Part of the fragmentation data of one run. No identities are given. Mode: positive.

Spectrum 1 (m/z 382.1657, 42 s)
# large (over 40%)
184.0283; 202.0392; 220.0510
# medium (10 to 40%)
84.9589; 174.0453; 283.0992
# small (up to 10%)
138.0236; 156.0311; 185.0298; 203.0416

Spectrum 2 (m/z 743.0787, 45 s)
# large (over 40%)
644.0094
# medium (10 to 40%)
122.0577; 645.0109
# small (up to 10%)
622.0293; 646.0101; 677.9630

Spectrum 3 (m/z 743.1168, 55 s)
# large (over 40%)
622.0288
# medium (10 to 40%)
105.0710; 122.0972; 623.0301
# small (up to 10%)
106.0728; 123.0973; 540.0069; 624.0326; 644.0095

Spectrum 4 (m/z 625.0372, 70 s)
# large (over 40%)
622.0290
# medium (10 to 40%)
540.0057; 623.0320
# small (up to 10%)
331.9538; 393.9703; 413.9781; 455.9862; 475.9937; 477.9900; 558.0181

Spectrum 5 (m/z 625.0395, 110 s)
# large (over 40%)
622.0292
# medium (10 to 40%)
540.0066; 623.0314
# small (up to 10%)
393.9707; 413.9791; 455.9879; 475.9944; 477.9891; 541.0097; 558.0188

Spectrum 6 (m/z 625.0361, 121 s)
# large (over 40%)
622.0292
# medium (10 to 40%)
540.0074; 623.0320
# small (up to 10%)
393.9723; 413.9772; 415.9734; 455.9868; 475.9939; 477.9892; 558.0165

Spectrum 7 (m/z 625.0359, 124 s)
# large (over 40%)
622.0284
# medium (10 to 40%)
540.0063; 623.0317
# small (up to 10%)
393.9704; 413.9786; 415.9728; 455.9867; 475.9952; 477.9895; 558.0190

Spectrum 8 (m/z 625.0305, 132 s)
# large (over 40%)
622.0291
# medium (10 to 40%)
540.0068; 623.0320
# small (up to 10%)
393.9706; 413.9766; 415.9732; 455.9873; 475.9934; 477.9888; 558.0157

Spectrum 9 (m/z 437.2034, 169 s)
# large (over 40%)
195.0766; 223.0710
# medium (10 to 40%)
116.0706; 196.0780; 224.0728
# small (up to 10%)
161.0692; 250.9414; 252.0065; 277.1299; 294.1449

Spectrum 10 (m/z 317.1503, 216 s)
# large (over 40%)
96.0819; 124.0758
# medium (10 to 40%)
106.0659; 125.0811; 149.0623; 150.0932; 289.1523
# small (up to 10%)
146.0990; 192.0998; 195.0897

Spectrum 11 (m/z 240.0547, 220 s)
# large (over 40%)
172.0871; 198.0670; 216.0768
# medium (10 to 40%)
145.0775; 170.0723
# small (up to 10%)
158.9734; 176.9798; 190.0974; 200.0812

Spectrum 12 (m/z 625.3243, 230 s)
# large (over 40%)
622.0285
# medium (10 to 40%)
540.0060; 623.0314
# small (up to 10%)
393.9700; 415.9745; 455.9891; 475.9944; 477.9908; 541.0115; 558.0148

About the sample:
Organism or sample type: Acinonyx jubatus
MS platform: maXis
Preparation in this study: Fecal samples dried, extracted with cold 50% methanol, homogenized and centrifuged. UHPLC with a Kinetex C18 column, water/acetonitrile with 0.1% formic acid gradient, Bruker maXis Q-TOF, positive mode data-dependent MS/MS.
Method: C18 UHPLC, maXis Q-TOF, positive mode
Extract: 50% methanol
Treatment: diet transition phase 1
Material: feces
Project: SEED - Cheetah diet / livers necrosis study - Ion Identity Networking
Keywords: cheetah, liver, diet, food, fecal
